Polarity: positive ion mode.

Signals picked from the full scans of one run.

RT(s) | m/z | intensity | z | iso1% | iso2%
931 | 143.062 | 2.7e1 | - | - | -
931 | 466.437 | 2.2e1 | - | - | -
931 | 728.701 | 2.0e1 | - | - | -
931 | 442.431 | 1.6e1 | - | - | -
931 | 719.695 | 1.2e1 | - | - | -
932 | 648.637 | 6.5e1 | - | - | -
932 | 484.483 | 4.6e1 | - | - | -
932 | 676.664 | 4.2e1 | - | - | -
932 | 642.589 | 3.7e1 | - | - | -
932 | 575.524 | 3.3e1 | - | - | -
932 | 573.512 | 2.5e1 | - | - | -
932 | 125.970 | 8.1e0 | - | - | -
932 | 614.554 | 4.8e1 | - | - | -
932 | 609.607 | 3.8e1 | - | - | -
932 | 165.988 | 2.7e1 | - | - | -
932 | 698.658 | 2.3e1 | - | - | -
932 | 693.704 | 2.1e1 | - | - | -
932 | 494.788 | 1.3e1 | - | - | -
932 | 256.901 | 1.1e1 | - | - | -
933 | 622.610 | 6.8e1 | - | - | -
933 | 625.637 | 2.9e1 | - | - | -
933 | 457.325 | 2.8e1 | - | - | -
933 | 519.472 | 1.9e1 | - | - | -
933 | 731.409 | 1.4e1 | - | - | -
933 | 182.959 | 6.6e1 | - | - | -
933 | 596.608 | 6.4e1 | - | - | -
933 | 610.608 | 6.2e1 | - | - | -
933 | 579.562 | 5.2e1 | - | - | -
933 | 801.537 | 5.0e1 | - | - | -
933 | 535.491 | 4.6e1 | - | - | -
933 | 795.569 | 4.4e1 | - | - | -
933 | 628.567 | 4.3e1 | - | - | -
933 | 142.987 | 3.3e1 | - | - | -
933 | 673.634 | 2.9e1 | - | - | -
933 | 509.480 | 2.8e1 | - | - | -
933 | 569.578 | 2.5e1 | - | - | -
933 | 545.473 | 1.9e1 | - | - | -
933 | 129.990 | 1.4e1 | - | - | -
934 | 650.652 | 5.7e1 | - | - | -
934 | 586.533 | 5.2e1 | - | - | -
934 | 537.517 | 4.3e1 | - | - | -
934 | 506.462 | 3.9e1 | - | - | -
934 | 468.446 | 2.8e1 | - | - | -
934 | 708.673 | 2.5e1 | - | - | -
934 | 499.500 | 2.0e1 | - | - | -
934 | 636.631 | 6.2e1 | - | - | -
934 | 565.546 | 5.8e1 | - | - | -
934 | 145.951 | 4.3e1 | - | - | -
934 | 649.635 | 3.7e1 | - | - | -
934 | 631.585 | 3.5e1 | - | - | -
934 | 651.647 | 3.0e1 | - | - | -
934 | 142.990 | 2.8e1 | - | - | -
934 | 712.680 | 2.2e1 | - | - | -
935 | 593.582 | 4.9e1 | - | - | -
935 | 686.650 | 4.7e1 | - | - | -
935 | 521.486 | 2.9e1 | - | - | -
935 | 712.669 | 2.2e1 | - | - | -
935 | 542.460 | 1.7e1 | - | - | -
935 | 600.543 | 4.1e1 | - | - | -
935 | 569.569 | 3.9e1 | - | - | -
935 | 688.660 | 3.5e1 | - | - | -
935 | 480.439 | 3.2e1 | - | - | -
935 | 466.420 | 3.1e1 | - | - | -
935 | 677.645 | 3.1e1 | - | - | -
935 | 706.711 | 2.1e1 | - | - | -
936 | 526.522 | 6.8e1 | - | - | -
936 | 518.464 | 4.2e1 | - | - | -
936 | 637.632 | 4.1e1 | - | - | -
936 | 226.950 | 3.2e1 | - | - | -
936 | 611.614 | 3.2e1 | - | - | -
936 | 719.710 | 1.6e1 | - | - | -
936 | 546.500 | 5.6e1 | - | - | -
936 | 605.570 | 5.0e1 | - | - | -
936 | 484.475 | 4.7e1 | - | - | -
936 | 143.069 | 3.0e1 | - | - | -
936 | 509.475 | 3.0e1 | - | - | -
936 | 587.519 | 2.7e1 | - | - | -
936 | 495.465 | 1.8e1 | - | - | -
937 | 621.608 | 4.6e1 | - | - | -
937 | 687.648 | 2.5e1 | - | - | -
937 | 626.549 | 2.3e1 | - | - | -
938 | 520.481 | 6.1e1 | - | - | -
938 | 496.472 | 5.3e1 | - | - | -
938 | 339.341 | 5.0e1 | - | - | -
938 | 494.463 | 5.0e1 | - | - | -
938 | 563.529 | 4.9e1 | - | - | -
938 | 605.581 | 4.5e1 | - | - | -
938 | 223.982 | 3.6e1 | - | - | -
938 | 617.576 | 3.6e1 | - | - | -
938 | 549.502 | 4.3e1 | - | - | -
938 | 668.596 | 3.1e1 | - | - | -
938 | 597.597 | 3.0e1 | - | - | -
938 | 716.706 | 2.6e1 | - | - | -
938 | 774.458 | 9.0e0 | - | - | -
939 | 658.619 | 4.7e1 | 1 | 64 | -
939 | 672.626 | 4.1e1 | - | - | -
939 | 679.674 | 2.6e1 | - | - | -
939 | 481.447 | 1.1e1 | - | - | -
939 | 662.643 | 6.4e1 | - | - | -
939 | 539.525 | 5.2e1 | - | - | -
939 | 623.618 | 4.2e1 | - | - | -
939 | 663.660 | 3.8e1 | - | - | -
939 | 651.640 | 3.3e1 | - | - | -
939 | 686.653 | 3.1e1 | - | - | -
939 | 698.637 | 1.6e1 | - | - | -
939 | 136.018 | 1.4e1 | - | - | -
939 | 113.961 | 1.0e1 | - | - | -
940 | 526.528 | 6.6e1 | - | - | -
940 | 630.581 | 6.5e1 | - | - | -
940 | 660.630 | 5.9e1 | 1 | 50 | -
940 | 482.463 | 4.7e1 | - | - | -
940 | 525.515 | 4.4e1 | - | - | -
940 | 146.980 | 3.8e1 | - | - | -
940 | 670.620 | 3.1e1 | - | - | -
940 | 675.655 | 2.9e1 | - | - | -
940 | 486.510 | 1.4e1 | - | - | -
940 | 464.414 | 1.2e1 | - | - | -
940 | 636.636 | 6.5e1 | - | - | -
940 | 539.533 | 4.7e1 | - | - | -
940 | 656.602 | 4.3e1 | - | - | -
940 | 158.964 | 3.5e1 | - | - | -
940 | 694.673 | 2.9e1 | - | - | -
940 | 720.717 | 2.7e1 | - | - | -
940 | 101.009 | 2.2e1 | - | - | -
940 | 729.702 | 1.8e1 | - | - | -
940 | 663.469 | 1.5e1 | - | - | -
941 | 619.589 | 4.8e1 | - | - | -
941 | 523.495 | 4.2e1 | - | - | -
941 | 145.953 | 3.8e1 | - | - | -
941 | 612.633 | 3.1e1 | - | - | -
941 | 509.471 | 2.5e1 | - | - | -
941 | 466.435 | 2.4e1 | - | - | -
941 | 507.464 | 2.3e1 | - | - | -
941 | 476.416 | 1.4e1 | - | - | -
941 | 129.984 | 1.1e1 | - | - | -
941 | 508.483 | 6.1e1 | - | - | -
941 | 113.015 | 4.1e1 | - | - | -
941 | 666.656 | 3.4e1 | - | - | -
941 | 651.649 | 3.1e1 | - | - | -
941 | 531.451 | 2.0e1 | - | - | -
941 | 442.426 | 1.2e1 | - | - | -
942 | 678.677 | 5.3e1 | - | - | -
942 | 532.476 | 4.8e1 | - | - | -
942 | 569.573 | 4.1e1 | - | - | -
942 | 408.338 | 2.8e1 | - | - | -
942 | 143.067 | 2.8e1 | - | - | -
942 | 629.573 | 2.7e1 | - | - | -
942 | 638.629 | 5.4e1 | - | - | -
942 | 664.670 | 5.2e1 | - | - | -
942 | 586.523 | 5.1e1 | - | - | -
942 | 676.654 | 4.9e1 | - | - | -
942 | 652.655 | 4.8e1 | - | - | -
942 | 528.542 | 3.8e1 | - | - | -
942 | 603.547 | 3.7e1 | - | - | -
942 | 468.454 | 2.6e1 | - | - | -
942 | 113.966 | 1.1e1 | - | - | -
943 | 607.588 | 6.0e1 | - | - | -
943 | 674.644 | 4.8e1 | - | - | -
943 | 584.596 | 3.7e1 | - | - | -
943 | 643.578 | 2.4e1 | - | - | -
943 | 693.691 | 2.2e1 | - | - | -
943 | 581.582 | 4.8e1 | - | - | -
943 | 186.976 | 4.6e1 | - | - | -
943 | 113.012 | 4.1e1 | - | - | -
943 | 535.494 | 3.0e1 | - | - | -
943 | 422.299 | 2.4e1 | - | - | -
943 | 685.641 | 2.2e1 | - | - | -
943 | 559.483 | 2.2e1 | - | - | -
943 | 726.668 | 1.9e1 | - | - | -
943 | 117.960 | 1.2e1 | - | - | -
944 | 702.677 | 4.4e1 | - | - | -
944 | 611.623 | 3.8e1 | - | - | -
944 | 223.983 | 2.9e1 | - | - | -
944 | 101.502 | 1.7e1 | - | - | -
944 | 699.653 | 1.5e1 | - | - | -
944 | 591.557 | 6.0e1 | - | - | -
944 | 628.580 | 5.8e1 | - | - | -
944 | 589.540 | 4.4e1 | - | - | -
944 | 383.270 | 2.2e1 | - | - | -
944 | 101.007 | 2.0e1 | - | - | -
944 | 452.412 | 1.7e1 | - | - | -
944 | 421.328 | 9.5e0 | - | - | -
945 | 498.496 | 5.2e1 | - | - | -
945 | 963.592 | 4.3e1 | - | - | -
945 | 640.666 | 2.1e1 | - | - | -
945 | 110.017 | 2.0e1 | - | - | -
945 | 508.476 | 6.5e1 | - | - | -
945 | 556.568 | 5.1e1 | - | - | -
945 | 688.680 | 3.6e1 | - | - | -
945 | 146.976 | 3.2e1 | - | - | -
945 | 965.558 | 1.2e1 | - | - | -
946 | 494.460 | 4.5e1 | - | - | -
946 | 963.605 | 4.2e1 | - | - | -
946 | 598.521 | 3.1e1 | - | - | -
946 | 600.533 | 5.5e1 | - | - | -
946 | 577.541 | 5.1e1 | - | - | -
946 | 658.610 | 4.7e1 | - | - | -
946 | 528.533 | 3.2e1 | - | - | -
946 | 466.424 | 2.2e1 | - | - | -
946 | 355.277 | 1.1e1 | - | - | -
946 | 114.013 | 1.0e1 | - | - | -
947 | 614.548 | 5.6e1 | - | - | -
947 | 549.510 | 5.6e1 | - | - | -
947 | 635.611 | 4.2e1 | - | - | -
947 | 714.663 | 2.7e1 | - | - | -
947 | 710.660 | 2.6e1 | - | - | -
947 | 486.499 | 2.3e1 | - | - | -
947 | 500.515 | 2.2e1 | - | - | -
947 | 485.489 | 1.7e1 | - | - | -
947 | 491.429 | 1.6e1 | - | - | -
947 | 638.641 | 6.2e1 | - | - | -
947 | 672.627 | 5.4e1 | - | - | -
947 | 674.656 | 5.0e1 | - | - | -
947 | 635.620 | 4.8e1 | - | - | -
947 | 782.554 | 4.2e1 | - | - | -
947 | 783.576 | 2.5e1 | - | - | -
947 | 504.447 | 2.5e1 | - | - | -
947 | 141.952 | 2.2e1 | - | - | -
947 | 165.986 | 2.1e1 | - | - | -
948 | 593.571 | 6.5e1 | - | - | -
948 | 597.602 | 3.8e1 | - | - | -
948 | 700.667 | 3.2e1 | - | - | -
948 | 513.521 | 2.4e1 | - | - | -
948 | 567.556 | 6.1e1 | - | - | -
948 | 144.983 | 5.7e1 | - | - | -
948 | 572.504 | 5.0e1 | - | - | -
948 | 182.962 | 4.6e1 | - | - | -
948 | 611.631 | 4.1e1 | - | - | -
948 | 690.666 | 4.1e1 | - | - | -
948 | 684.622 | 3.8e1 | - | - | -
948 | 675.645 | 2.9e1 | - | - | -
948 | 612.650 | 2.0e1 | - | - | -
948 | 487.359 | 1.7e1 | - | - | -
948 | 110.015 | 1.6e1 | - | - | -
948 | 745.709 | 1.4e1 | - | - | -
949 | 676.664 | 6.1e1 | - | - | -
949 | 586.533 | 5.3e1 | - | - | -
949 | 649.636 | 4.4e1 | - | - | -
949 | 509.482 | 3.8e1 | - | - | -
949 | 670.609 | 3.2e1 | - | - | -
949 | 243.879 | 2.5e1 | - | - | -
949 | 521.473 | 2.4e1 | - | - | -
949 | 778.525 | 1.2e1 | - | - | -
949 | 565.536 | 5.9e1 | - | - | -
949 | 577.547 | 4.8e1 | - | - | -
949 | 692.692 | 4.5e1 | - | - | -
949 | 542.557 | 4.4e1 | - | - | -
949 | 963.582 | 2.7e1 | - | - | -
949 | 490.435 | 2.2e1 | - | - | -
949 | 545.476 | 1.7e1 | - | - | -
950 | 644.602 | 6.5e1 | - | - | -
950 | 629.570 | 3.7e1 | - | - | -
950 | 480.445 | 2.9e1 | - | - | -
950 | 605.575 | 5.6e1 | - | - | -
950 | 520.483 | 5.5e1 | 1 | 37 | -
950 | 690.675 | 4.9e1 | - | - | -
950 | 542.550 | 3.4e1 | - | - | -
950 | 530.470 | 2.5e1 | - | - | -
950 | 384.339 | 2.3e1 | - | - | -
950 | 138.975 | 1.6e1 | - | - | -
950 | 245.881 | 1.3e1 | - | - | -
950 | 114.013 | 1.0e1 | - | - | -
950 | 301.139 | 1.0e1 | - | - | -
951 | 510.490 | 6.7e1 | - | - | -
951 | 607.587 | 6.4e1 | - | - | -
951 | 512.508 | 5.9e1 | - | - | -
951 | 626.578 | 5.4e1 | - | - | -
951 | 496.480 | 5.3e1 | - | - | -
951 | 933.624 | 4.6e1 | - | - | -
951 | 525.513 | 4.2e1 | - | - | -
951 | 511.485 | 3.0e1 | - | - | -
951 | 470.467 | 2.7e1 | - | - | -
951 | 143.065 | 2.7e1 | - | - | -
951 | 701.654 | 2.3e1 | - | - | -
951 | 707.709 | 2.1e1 | - | - | -
951 | 464.407 | 2.1e1 | - | - | -
951 | 450.386 | 1.9e1 | - | - | -
951 | 646.622 | 6.8e1 | - | - | -
951 | 704.685 | 3.7e1 | - | - | -
951 | 912.530 | 1.5e1 | - | - | -
951 | 486.349 | 1.5e1 | - | - | -
952 | 560.510 | 6.4e1 | - | - | -
952 | 652.653 | 6.0e1 | - | - | -
952 | 658.604 | 5.4e1 | - | - | -
952 | 600.546 | 5.3e1 | - | - | -
952 | 642.577 | 4.5e1 | - | - | -
952 | 668.623 | 3.3e1 | - | - | -
952 | 533.481 | 2.6e1 | - | - | -
952 | 499.495 | 1.9e1 | - | - | -
952 | 485.485 | 1.8e1 | - | - | -
952 | 362.912 | 1.8e1 | - | - | -
952 | 905.492 | 1.6e1 | - | - | -
952 | 129.985 | 1.3e1 | - | - | -
952 | 644.606 | 6.5e1 | - | - | -
952 | 614.561 | 5.3e1 | - | - | -
952 | 665.663 | 2.9e1 | - | - | -
952 | 478.445 | 2.3e1 | - | - | -
952 | 766.699 | 1.6e1 | - | - | -
953 | 716.689 | 3.5e1 | - | - | -
953 | 547.497 | 2.3e1 | - | - | -
953 | 469.456 | 8.8e0 | - | - | -
953 | 567.561 | 6.4e1 | - | - | -
953 | 1005.565 | 5.3e1 | - | - | -
953 | 589.546 | 4.6e1 | - | - | -
953 | 623.629 | 4.3e1 | - | - | -
953 | 603.547 | 3.9e1 | - | - | -
953 | 485.335 | 3.8e1 | - | - | -
953 | 518.465 | 3.1e1 | - | - | -
953 | 599.503 | 1.8e1 | - | - | -
953 | 165.987 | 1.7e1 | - | - | -
953 | 454.426 | 1.5e1 | - | - | -
954 | 579.556 | 6.0e1 | - | - | -
954 | 656.598 | 4.6e1 | - | - | -
954 | 649.625 | 4.1e1 | - | - | -
954 | 645.600 | 3.9e1 | - | - | -
954 | 675.654 | 2.9e1 | - | - | -
954 | 492.442 | 2.7e1 | - | - | -
954 | 453.766 | 1.7e1 | - | - | -
954 | 456.442 | 1.6e1 | - | - | -
954 | 678.667 | 5.1e1 | - | - | -
954 | 647.619 | 4.1e1 | - | - | -
954 | 670.628 | 3.8e1 | - | - | -
954 | 528.536 | 3.6e1 | - | - | -
954 | 673.639 | 2.7e1 | - | - | -
954 | 472.485 | 2.3e1 | - | - | -
954 | 653.647 | 2.1e1 | - | - | -
955 | 686.648 | 4.4e1 | 1 | 55 | -
955 | 642.591 | 4.3e1 | - | - | -
955 | 534.489 | 6.2e1 | - | - | -
955 | 676.667 | 5.5e1 | - | - | -
955 | 690.689 | 4.1e1 | - | - | -
955 | 706.708 | 3.2e1 | - | - | -
955 | 684.647 | 3.0e1 | - | - | -
955 | 142.987 | 2.0e1 | - | - | -
956 | 546.490 | 4.7e1 | - | - | -
956 | 603.561 | 4.7e1 | - | - | -
956 | 556.572 | 4.6e1 | - | - | -
956 | 688.660 | 4.5e1 | 1 | 59 | -
956 | 692.695 | 4.4e1 | - | - | -
956 | 933.633 | 2.9e1 | - | - | -
956 | 705.690 | 2.2e1 | - | - | -
956 | 742.694 | 1.7e1 | - | - | -
956 | 529.540 | 1.7e1 | - | - | -
956 | 452.421 | 1.4e1 | - | - | -
956 | 664.656 | 5.6e1 | - | - | -
956 | 656.612 | 5.1e1 | - | - | -
956 | 496.483 | 4.8e1 | - | - | -
956 | 494.458 | 4.4e1 | - | - | -
956 | 541.548 | 3.1e1 | - | - | -
956 | 514.522 | 2.9e1 | - | - | -
956 | 468.445 | 2.9e1 | - | - | -
957 | 629.565 | 3.8e1 | - | - | -
957 | 530.451 | 2.5e1 | - | - | -
957 | 243.880 | 1.8e1 | - | - | -
957 | 963.605 | 1.8e1 | - | - | -
957 | 139.986 | 6.5e1 | - | - | -
957 | 662.655 | 6.4e1 | - | - | -
957 | 577.542 | 5.4e1 | - | - | -
957 | 651.654 | 4.8e1 | - | - | -
957 | 383.306 | 4.7e1 | - | - | -
957 | 730.693 | 3.6e1 | - | - | -
957 | 601.550 | 3.4e1 | - | - | -
958 | 512.515 | 6.0e1 | - | - | -
958 | 663.653 | 4.6e1 | - | - | -
958 | 532.475 | 4.2e1 | - | - | -
958 | 597.598 | 3.4e1 | - | - | -
958 | 675.665 | 3.1e1 | - | - | -
958 | 170.093 | 1.4e1 | - | - | -
958 | 565.552 | 5.3e1 | - | - | -
958 | 553.540 | 4.5e1 | - | - | -
958 | 441.321 | 4.2e1 | - | - | -
958 | 143.064 | 3.1e1 | - | - | -
958 | 492.452 | 3.0e1 | - | - | -
958 | 480.442 | 3.0e1 | - | - | -
958 | 587.533 | 2.8e1 | - | - | -
958 | 559.505 | 2.5e1 | - | - | -
958 | 112.517 | 2.4e1 | - | - | -
958 | 509.475 | 2.3e1 | - | - | -
958 | 113.015 | 2.2e1 | - | - | -
958 | 100.008 | 2.0e1 | - | - | -
958 | 301.134 | 1.5e1 | - | - | -
958 | 731.711 | 1.4e1 | - | - | -
959 | 587.522 | 3.7e1 | - | - | -
959 | 720.722 | 2.9e1 | - | - | -
959 | 715.673 | 2.3e1 | - | - | -
959 | 110.016 | 2.1e1 | - | - | -
959 | 495.450 | 2.0e1 | - | - | -
959 | 800.517 | 1.1e1 | - | - | -
959 | 642.590 | 4.5e1 | - | - | -
959 | 645.609 | 3.0e1 | - | - | -
959 | 714.670 | 2.8e1 | - | - | -
959 | 573.499 | 2.8e1 | - | - | -
959 | 458.473 | 1.7e1 | - | - | -
959 | 436.353 | 1.5e1 | - | - | -
959 | 306.886 | 1.3e1 | - | - | -
960 | 579.562 | 6.6e1 | - | - | -
960 | 496.479 | 5.1e1 | - | - | -
960 | 600.538 | 4.6e1 | - | - | -
960 | 690.680 | 4.5e1 | - | - | -
960 | 506.465 | 4.1e1 | - | - | -
